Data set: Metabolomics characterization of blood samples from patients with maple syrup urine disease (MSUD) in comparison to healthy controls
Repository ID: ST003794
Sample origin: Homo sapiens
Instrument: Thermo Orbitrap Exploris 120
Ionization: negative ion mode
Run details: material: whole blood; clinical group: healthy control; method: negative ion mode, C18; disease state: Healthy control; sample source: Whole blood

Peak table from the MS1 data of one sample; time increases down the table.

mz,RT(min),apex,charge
814.5605,2.50,3.9e5,-
342.2472,2.50,3.1e5,1
694.4301,2.50,8.1e4,-
648.3885,2.50,8.0e4,-
634.3727,2.50,7.7e4,-
814.4879,2.50,5.6e4,-
792.5770,2.50,5.1e4,-
443.2949,2.50,3.5e5,-
708.4459,2.50,1.8e5,1
522.3205,2.50,1.4e5,-
358.2963,2.50,1.2e5,-
423.3480,2.50,1.1e5,-
473.2826,2.50,1.6e5,-
698.2866,2.50,1.2e5,-
665.3556,2.50,9.1e4,-
767.2421,2.50,9.0e4,-
85.0295,2.50,5.1e4,-
566.3829,2.51,4.4e5,1
866.5830,2.51,3.5e5,-
656.4746,2.51,3.3e5,-
526.3516,2.51,2.2e5,-
449.2692,2.51,2.1e5,-
407.3170,2.51,2.1e5,-
341.2697,2.51,1.8e5,-
827.4913,2.51,1.4e5,-
508.3047,2.51,1.2e5,-
595.4843,2.51,1.2e5,-
261.9846,2.51,9.2e4,-
65.9423,2.51,6.2e4,-
283.2603,2.51,6.0e4,-
722.4849,2.51,5.9e4,-
851.5642,2.51,2.6e5,-
437.2673,2.51,2.2e5,-
567.4631,2.51,2.1e5,-
588.3673,2.51,1.4e5,-
165.0408,2.51,1.1e5,-
494.3128,2.51,1.0e5,-
648.3518,2.51,9.0e4,-
946.5789,2.51,5.5e4,-
431.3167,2.52,3.5e5,-
678.3991,2.52,3.1e5,-
622.3720,2.52,8.9e4,-
439.3794,2.52,8.8e4,-
369.3375,2.52,7.4e4,-
784.5133,2.52,2.1e5,-
552.3674,2.52,1.2e5,-
662.4042,2.52,7.4e4,-
368.2629,2.52,7.0e4,-
808.4770,2.52,6.6e4,-
636.4483,2.52,5.7e4,-
594.4822,2.53,5.8e5,-
464.3148,2.53,4.3e5,1
415.3066,2.53,3.2e5,-
739.5115,2.53,2.0e5,-
899.5117,2.53,1.5e5,-
888.4879,2.53,1.2e5,-
568.4666,2.53,7.1e4,-
122.0234,2.53,6.8e4,-
173.9548,2.53,6.7e4,-
360.2611,2.53,7.6e5,-
587.5075,2.53,5.3e5,-
316.2539,2.53,3.3e5,-
533.4553,2.53,3.2e5,1
464.3312,2.53,1.9e5,-
891.5066,2.53,1.9e5,-
375.2737,2.53,1.9e5,-
906.5700,2.53,1.8e5,-
679.4020,2.53,1.8e5,-
801.4754,2.53,1.2e5,-
411.3481,2.53,1.2e5,-
692.4510,2.53,1.2e5,-
433.1901,2.53,1.1e5,-
914.5033,2.53,1.1e5,-
909.5502,2.53,9.6e4,-
867.5507,2.53,8.9e4,-
461.3639,2.53,8.3e4,-
758.4973,2.53,8.3e4,-
794.4979,2.53,8.0e4,-
96.0646,2.53,6.7e4,-
850.5609,2.54,5.6e5,-
601.5235,2.54,4.7e5,1
355.1582,2.54,4.5e5,-
313.0785,2.54,3.2e5,-
492.3096,2.54,3.0e5,-
486.3800,2.54,2.4e5,-
611.5255,2.54,1.8e5,-
112.0153,2.54,1.5e5,-
539.5053,2.54,1.4e5,-
870.5135,2.54,1.4e5,-
214.0187,2.54,1.4e5,-
357.2799,2.54,1.1e5,-
80.0016,2.54,1.1e5,-
367.3219,2.54,9.9e4,-
512.3593,2.54,9.6e4,-
484.2132,2.54,9.5e4,-
353.2099,2.54,5.6e5,1
323.2205,2.54,4.6e5,-
315.2541,2.54,3.9e5,-
449.3637,2.54,3.0e5,-
898.5089,2.54,3.0e5,-
